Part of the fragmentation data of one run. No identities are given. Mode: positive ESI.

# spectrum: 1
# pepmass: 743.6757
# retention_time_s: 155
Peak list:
159.078; I=175
174.999; I=202
184.081; I=170
226.942; I=170
240.138; I=325
248.008; I=181
268.129; I=308
298.962; I=186
382.163; I=186
442.875; I=191
490.573; I=266
497.182; I=250
520.214; I=186
549.556; I=202
634.902; I=303
637.355; I=170
644.011; I=314
651.838; I=372
676.822; I=207
677.649; I=175
680.359; I=271
732.311; I=202
737.317; I=207
737.676; I=250
737.862; I=213
738.305; I=383
740.539; I=234
743.668; I=1000

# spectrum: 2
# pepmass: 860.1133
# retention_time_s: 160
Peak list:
90.978; I=90
129.967; I=52
239.092; I=1000
240.073; I=62
240.100; I=112
241.088; I=47
246.941; I=55
344.888; I=95
437.173; I=62
570.901; I=67
606.844; I=92
628.705; I=70
635.885; I=57
641.802; I=45
644.002; I=102
663.834; I=82
664.810; I=62
673.896; I=120
676.882; I=45
682.830; I=50
700.790; I=52
702.349; I=70
714.851; I=65
782.616; I=67
785.390; I=80
791.680; I=82
814.831; I=50
847.948; I=107

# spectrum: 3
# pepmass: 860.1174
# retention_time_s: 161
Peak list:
216.925; I=91
218.921; I=69
239.090; I=1000
239.123; I=85
402.850; I=79
403.927; I=53
419.112; I=104
519.899; I=63
525.855; I=60
554.924; I=94
616.274; I=123
644.008; I=148
658.742; I=69
672.851; I=79
683.024; I=164
715.061; I=88
722.658; I=110
722.915; I=120
725.727; I=69
727.824; I=94
733.320; I=138
751.011; I=53
777.012; I=69
808.731; I=104
830.795; I=50

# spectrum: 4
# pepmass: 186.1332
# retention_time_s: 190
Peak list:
75.029; I=74
84.959; I=99
89.041; I=327
93.038; I=96
119.973; I=66
127.092; I=284
128.095; I=51
128.949; I=102
144.994; I=89
145.109; I=267
153.086; I=89
162.010; I=91
163.116; I=1000
164.117; I=292
180.022; I=96
181.098; I=48
181.127; I=91

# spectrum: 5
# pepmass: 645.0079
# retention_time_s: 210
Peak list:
176.103; I=295
189.785; I=205
294.824; I=231
338.972; I=372
366.721; I=397
377.166; I=410
398.714; I=448
427.904; I=512
429.456; I=461
451.308; I=538
456.750; I=244
480.665; I=295
514.058; I=295
526.862; I=308
531.826; I=461
540.768; I=359
547.028; I=256
570.786; I=372
575.020; I=538
577.015; I=308
618.040; I=256
643.003; I=282
645.010; I=1000

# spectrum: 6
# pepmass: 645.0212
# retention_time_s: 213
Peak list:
80.949; I=295
166.998; I=577
177.117; I=231
222.879; I=256
253.122; I=308
255.879; I=256
289.109; I=295
294.906; I=449
393.038; I=295
397.015; I=320
413.139; I=295
418.745; I=333
418.966; I=462
438.815; I=269
440.883; I=218
442.882; I=269
455.091; I=372
490.415; I=500
503.331; I=513
526.818; I=500
559.017; I=423
585.183; I=256
585.228; I=346
623.852; I=372
643.320; I=244
645.023; I=1000

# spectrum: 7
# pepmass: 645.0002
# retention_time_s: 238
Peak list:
115.962; I=800
156.989; I=378
175.032; I=733
177.115; I=689
379.086; I=956
451.220; I=356
452.315; I=467
454.194; I=467
454.750; I=489
455.723; I=555
474.761; I=555
522.760; I=445
579.043; I=711
580.858; I=667
584.803; I=667
584.990; I=733
590.270; I=400
600.883; I=822
603.004; I=533
639.772; I=1000

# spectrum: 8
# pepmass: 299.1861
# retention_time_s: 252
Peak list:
123.081; I=60
146.995; I=56
198.931; I=69
202.873; I=87
234.238; I=103
243.212; I=91
252.160; I=56
252.241; I=60
253.086; I=103
265.130; I=83
276.875; I=71
282.927; I=65
299.184; I=1000

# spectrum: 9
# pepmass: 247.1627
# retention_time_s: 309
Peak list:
124.065; I=48
124.087; I=1000
125.088; I=139
148.091; I=109
165.107; I=30
169.102; I=54
206.144; I=41
247.163; I=184

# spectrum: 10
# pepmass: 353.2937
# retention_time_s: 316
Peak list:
77.007; I=193
99.062; I=127
111.060; I=110
113.078; I=97
121.060; I=127
125.085; I=133
131.090; I=113
145.105; I=147
147.090; I=140
177.836; I=110
192.042; I=117
212.186; I=97
213.153; I=183
228.193; I=83
230.137; I=93
245.230; I=107
251.267; I=93
265.827; I=90
292.870; I=107
313.290; I=644
315.292; I=143
320.276; I=80
324.323; I=120
331.306; I=1000
331.370; I=137
331.654; I=137
333.314; I=90
336.329; I=90

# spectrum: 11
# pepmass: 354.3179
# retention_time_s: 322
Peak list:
78.005; I=70
79.001; I=62
85.045; I=51
99.063; I=56
101.045; I=55
111.067; I=72
113.079; I=137
121.070; I=56
129.074; I=177
131.092; I=62
141.951; I=64
142.111; I=70
145.101; I=66
147.086; I=60
155.182; I=73
161.095; I=64
190.903; I=66
283.952; I=55
295.282; I=301
312.204; I=56
313.292; I=433
320.318; I=102
331.309; I=1000
331.389; I=58
341.209; I=64
348.116; I=75
350.321; I=73
354.321; I=277

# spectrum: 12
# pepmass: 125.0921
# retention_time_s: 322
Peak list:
83.063; I=578
102.953; I=205
116.971; I=1000
125.091; I=289

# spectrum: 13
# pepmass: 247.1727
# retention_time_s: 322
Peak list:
107.969; I=51
117.982; I=57
123.872; I=55
124.057; I=42
124.089; I=1000
125.087; I=60
148.089; I=192
206.145; I=106

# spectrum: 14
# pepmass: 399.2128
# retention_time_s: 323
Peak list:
100.076; I=46
156.141; I=82
158.964; I=51
179.108; I=46
243.081; I=82
244.849; I=44
251.141; I=57
274.995; I=71
285.829; I=39
315.175; I=37
315.821; I=103
335.822; I=37
345.976; I=73
351.833; I=48
355.812; I=66
368.014; I=43
368.997; I=69
374.199; I=55
375.850; I=43
377.770; I=140
378.000; I=64
378.992; I=76
379.259; I=37
379.307; I=60
387.010; I=87
388.014; I=82
397.324; I=59
399.213; I=1000

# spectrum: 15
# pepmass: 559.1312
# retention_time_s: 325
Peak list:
224.073; I=79
262.801; I=101
298.931; I=71
301.224; I=123
302.175; I=104
302.217; I=74
333.284; I=66
345.125; I=57
357.072; I=79
359.222; I=76
360.061; I=93
373.799; I=57
374.119; I=128
400.729; I=82
437.188; I=55
446.817; I=126
462.704; I=85
481.068; I=82
494.931; I=74
498.305; I=85
502.787; I=98
504.678; I=55
514.617; I=60
517.726; I=60
555.299; I=57
556.156; I=52
556.503; I=52
559.134; I=1000

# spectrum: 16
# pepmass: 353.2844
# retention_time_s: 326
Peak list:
75.027; I=88
77.005; I=85
95.015; I=138
101.041; I=80
109.098; I=90
111.121; I=224
113.079; I=75
129.070; I=163
131.090; I=80
149.102; I=93
158.023; I=78
170.995; I=78
189.007; I=226
195.061; I=98
203.021; I=93
258.050; I=96
261.076; I=78
266.997; I=118
293.122; I=90
295.287; I=141
313.293; I=656
330.884; I=148
331.247; I=85
331.305; I=1000
333.827; I=96
335.297; I=93
336.117; I=85
351.185; I=146

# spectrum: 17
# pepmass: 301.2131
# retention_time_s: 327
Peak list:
89.057; I=46
103.074; I=41
220.892; I=57
221.223; I=41
257.247; I=34
258.247; I=192
259.265; I=55
276.261; I=89
282.288; I=22
299.121; I=42
299.299; I=38
301.215; I=1000

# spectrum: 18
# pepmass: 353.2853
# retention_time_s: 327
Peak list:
75.026; I=91
83.086; I=99
111.119; I=105
116.984; I=110
127.094; I=170
147.083; I=93
149.103; I=119
156.977; I=96
157.015; I=93
170.998; I=88
174.993; I=99
177.006; I=144
187.013; I=105
229.075; I=122
239.223; I=122
251.270; I=127
295.279; I=229
303.275; I=96
311.285; I=99
313.165; I=93
313.292; I=394
329.288; I=93
331.177; I=116
331.302; I=1000
340.264; I=110
349.165; I=105
349.191; I=195
351.187; I=88

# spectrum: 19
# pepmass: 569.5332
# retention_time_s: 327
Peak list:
91.020; I=25
181.046; I=28
239.233; I=24
247.883; I=16
282.906; I=16
283.288; I=17
286.991; I=15
292.857; I=17
294.913; I=17
310.315; I=47
317.248; I=24
318.235; I=17
325.161; I=27
333.248; I=21
402.139; I=17
439.229; I=20
503.745; I=20
525.134; I=17
527.411; I=22
534.021; I=17
551.521; I=105
552.517; I=40
553.535; I=26
565.208; I=21
566.562; I=65
567.338; I=32
567.556; I=22
569.532; I=1000

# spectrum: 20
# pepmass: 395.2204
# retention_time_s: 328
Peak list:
170.992; I=133
171.033; I=109
173.013; I=195
175.002; I=149
183.051; I=98
184.985; I=80
185.009; I=97
189.008; I=217
199.026; I=166
203.029; I=158
205.042; I=95
215.057; I=93
269.097; I=89
293.125; I=124
297.120; I=131
313.169; I=343
314.169; I=122
331.180; I=1000
333.180; I=137
349.192; I=836
351.191; I=293
354.193; I=151
367.199; I=935
369.197; I=166
370.204; I=140
372.208; I=189
373.219; I=115
393.148; I=93

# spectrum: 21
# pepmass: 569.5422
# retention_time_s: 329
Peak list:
80.946; I=45
123.117; I=43
133.989; I=47
162.907; I=37
169.047; I=34
184.890; I=50
185.093; I=39
200.925; I=42
257.272; I=45
300.318; I=35
301.209; I=35
311.305; I=60
314.296; I=31
314.758; I=47
325.190; I=47
328.055; I=33
331.306; I=45
366.794; I=35
418.118; I=34
431.072; I=37
440.199; I=45
510.052; I=43
535.022; I=35
548.174; I=42
551.524; I=160
566.482; I=49
567.578; I=54
569.536; I=1000

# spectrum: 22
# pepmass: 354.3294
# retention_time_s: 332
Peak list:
81.069; I=58
85.100; I=31
93.035; I=134
97.047; I=109
99.063; I=200
100.063; I=58
111.118; I=74
119.072; I=68
121.071; I=95
131.088; I=188
132.094; I=52
144.002; I=45
147.083; I=62
159.099; I=52
170.994; I=58
207.211; I=70
267.259; I=43
295.230; I=62
295.281; I=118
297.289; I=52
309.883; I=50
311.274; I=47
313.300; I=122
331.187; I=45
331.305; I=1000
332.308; I=134
333.308; I=95
351.322; I=43

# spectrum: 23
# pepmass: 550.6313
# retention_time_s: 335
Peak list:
190.905; I=104
216.926; I=86
293.137; I=62
301.358; I=59
301.807; I=74
306.155; I=116
326.178; I=65
359.166; I=86
361.743; I=74
381.302; I=145
381.991; I=77
382.268; I=65
382.747; I=62
384.363; I=65
429.091; I=92
457.821; I=62
481.132; I=71
529.238; I=95
548.045; I=56
548.404; I=59
550.633; I=1000

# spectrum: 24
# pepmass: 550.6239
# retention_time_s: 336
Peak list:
137.008; I=56
162.958; I=71
184.952; I=54
216.925; I=71
230.000; I=65
284.824; I=65
290.940; I=50
298.347; I=95
299.089; I=97
333.004; I=65
333.890; I=60
337.024; I=84
337.101; I=71
358.352; I=45
365.756; I=48
383.235; I=67
431.953; I=69
460.742; I=71
483.107; I=69
487.379; I=71
493.842; I=50
501.407; I=65
505.203; I=78
505.300; I=76
548.425; I=48
548.516; I=58
548.604; I=134
550.631; I=1000

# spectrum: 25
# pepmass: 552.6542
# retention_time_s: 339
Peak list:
111.116; I=88
185.061; I=104
188.012; I=110
214.814; I=88
222.865; I=68
225.253; I=93
242.914; I=82
249.949; I=49
264.875; I=55
284.284; I=79
284.929; I=44
324.798; I=63
335.167; I=93
353.269; I=66
365.239; I=66
382.745; I=55
400.780; I=82
431.680; I=52
459.786; I=107
467.228; I=58
492.734; I=63
549.317; I=60
550.278; I=101
550.349; I=58
550.420; I=71
550.500; I=90
550.627; I=1000

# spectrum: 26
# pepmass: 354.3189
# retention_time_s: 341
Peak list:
75.025; I=111
77.004; I=167
79.018; I=56
95.014; I=63
99.065; I=65
111.066; I=108
111.116; I=40
117.076; I=105
135.087; I=40
139.078; I=59
145.110; I=69
147.087; I=57
153.166; I=46
173.140; I=60
187.947; I=40
224.101; I=46
233.852; I=56
295.276; I=65
301.252; I=57
313.291; I=443
314.300; I=116
315.282; I=43
331.305; I=1000
332.310; I=296
349.327; I=43
350.313; I=120
351.824; I=76
354.321; I=381

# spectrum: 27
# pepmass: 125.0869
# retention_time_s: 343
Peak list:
102.069; I=238
105.562; I=456
125.086; I=1000

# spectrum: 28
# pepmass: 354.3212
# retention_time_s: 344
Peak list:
77.005; I=111
79.018; I=67
80.949; I=76
85.104; I=70
93.036; I=48
97.102; I=65
99.064; I=155
113.080; I=61
117.071; I=109
131.093; I=61
137.081; I=70
147.086; I=148
148.085; I=61
163.839; I=120
173.013; I=59
177.894; I=59
185.883; I=72
231.219; I=61
245.238; I=52
251.283; I=52
257.228; I=79
273.171; I=81
313.294; I=551
314.295; I=142
315.294; I=61
331.305; I=1000
332.307; I=347
354.324; I=253

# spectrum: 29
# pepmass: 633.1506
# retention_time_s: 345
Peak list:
92.064; I=19
133.085; I=18
170.049; I=19
190.902; I=23
208.040; I=23
223.085; I=18
225.049; I=25
226.064; I=27
236.995; I=20
267.006; I=20
288.013; I=20
355.077; I=22
356.086; I=21
357.068; I=58
365.170; I=18
365.205; I=22
371.097; I=22
372.096; I=53
373.104; I=80
375.109; I=20
445.372; I=25
447.117; I=25
486.932; I=20
530.566; I=18
530.705; I=20
537.433; I=19
562.096; I=21
633.151; I=1000

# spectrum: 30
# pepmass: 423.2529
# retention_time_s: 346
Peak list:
116.974; I=143
135.077; I=171
158.996; I=184
173.013; I=311
175.011; I=191
176.985; I=164
187.019; I=150
189.006; I=160
199.005; I=150
229.071; I=242
237.113; I=229
310.024; I=147
341.200; I=843
343.196; I=590
359.212; I=638
360.216; I=229
361.201; I=328
377.223; I=1000
378.229; I=212
379.215; I=345
382.226; I=160
395.231; I=635
396.233; I=218
397.235; I=273
400.238; I=341
402.242; I=218
421.224; I=501
421.358; I=239

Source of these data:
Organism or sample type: Homo sapiens
Mass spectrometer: maXis
Preparation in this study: Blood plasma untargeted LC-MS/MS on a maXis qTOF, positive mode.
Sample: treatment: probe drugs (omeprazole, dextromethorphan, caffeine, midazolam); method: LC-MS/MS positive mode maXis; time: 030 min after dosing; clinical group: after antibiotics; material: blood plasma
Dataset: INN - Drug Metabolism Blood
